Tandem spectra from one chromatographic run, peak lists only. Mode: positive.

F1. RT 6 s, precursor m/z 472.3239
* 133.086/3
* 315.175/46
* 427.306/16
* 472.327/100

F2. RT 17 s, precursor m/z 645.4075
* 73.026/20
* 87.041/15
* 89.057/60
* 102.063/13
* 124.075/21
* 133.079/100
* 146.087/16
* 155.092/14
* 177.104/80
* 199.115/17
* 221.128/40
* 265.152/18
* 643.475/35
* 643.575/26

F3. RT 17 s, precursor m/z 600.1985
* 73.027/25
* 87.040/20
* 89.056/78
* 102.063/15
* 124.075/19
* 133.080/100
* 146.086/15
* 155.090/18
* 177.104/76
* 199.117/18
* 221.129/40
* 243.140/19
* 265.153/15
* 598.532/16

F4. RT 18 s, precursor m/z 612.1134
* 73.030/22
* 89.061/45
* 102.070/20
* 124.081/31
* 133.085/100
* 168.108/22
* 177.112/71
* 199.124/19
* 221.138/45
* 243.152/18
* 265.166/19
* 309.186/18
* 610.574/19
* 612.109/49

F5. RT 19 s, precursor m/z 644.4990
* 73.030/15
* 87.047/14
* 89.061/53
* 133.086/81
* 177.111/60
* 221.139/31
* 265.163/13
* 309.190/13
* 353.212/16
* 635.392/19
* 635.896/100
* 636.398/16
* 642.770/15
* 644.499/13

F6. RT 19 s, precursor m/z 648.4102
* 73.031/25
* 87.046/25
* 89.061/54
* 124.081/23
* 133.086/100
* 155.099/16
* 177.111/68
* 221.137/42
* 265.166/17
* 291.195/16
* 645.417/17
* 646.678/17
* 646.769/24
* 648.402/53

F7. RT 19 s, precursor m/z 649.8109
* 73.031/21
* 87.046/16
* 89.061/48
* 124.080/18
* 133.086/100
* 146.093/17
* 177.112/69
* 221.137/39
* 265.164/18
* 353.221/19
* 646.208/19
* 647.908/26
* 648.008/24
* 649.811/39

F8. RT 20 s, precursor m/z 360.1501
* 69.032/14
* 85.026/42
* 97.025/17
* 115.034/5
* 127.034/100
* 145.043/100
* 163.053/72
* 180.079/14
* 198.089/9
* 259.071/16
* 289.080/23
* 307.089/10
* 325.100/52
* 343.108/18

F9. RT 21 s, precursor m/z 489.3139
* 89.061/16
* 112.897/20
* 133.087/24
* 136.937/9
* 177.114/12
* 221.139/9
* 292.878/34
* 308.851/13
* 316.929/7
* 353.218/7
* 440.177/7
* 472.286/14
* 480.800/78
* 489.313/100

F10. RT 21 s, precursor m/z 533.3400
* 89.062/12
* 133.086/22
* 177.114/16
* 221.133/7
* 234.914/4
* 236.920/7
* 243.159/5
* 336.893/5
* 381.082/15
* 473.134/7
* 516.316/14
* 524.830/56
* 525.332/4
* 533.339/100

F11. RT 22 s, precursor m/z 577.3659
* 89.060/4
* 133.084/6
* 136.941/26
* 166.951/10
* 221.137/7
* 234.918/26
* 256.980/13
* 381.078/16
* 419.035/100
* 517.014/88
* 517.182/6
* 528.221/4
* 568.851/17
* 577.367/67

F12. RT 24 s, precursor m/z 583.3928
* 89.061/9
* 133.086/20
* 177.112/12
* 221.138/7
* 459.281/5
* 485.215/39
* 520.331/6
* 534.250/9
* 547.329/7
* 564.355/7
* 566.369/7
* 574.878/45
* 575.384/7
* 583.388/100

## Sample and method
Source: Rattus norvegicus
Treatment: 10 minutes exercise
Strain: high capacity runner (HCR)
Material: isolated skeletal muscle mitochondria (gastrocnemius)
Method: positive mode
Dataset: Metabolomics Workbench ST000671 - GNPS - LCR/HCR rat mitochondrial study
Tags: Metabolomics Workbench, ST000671, MS analysis
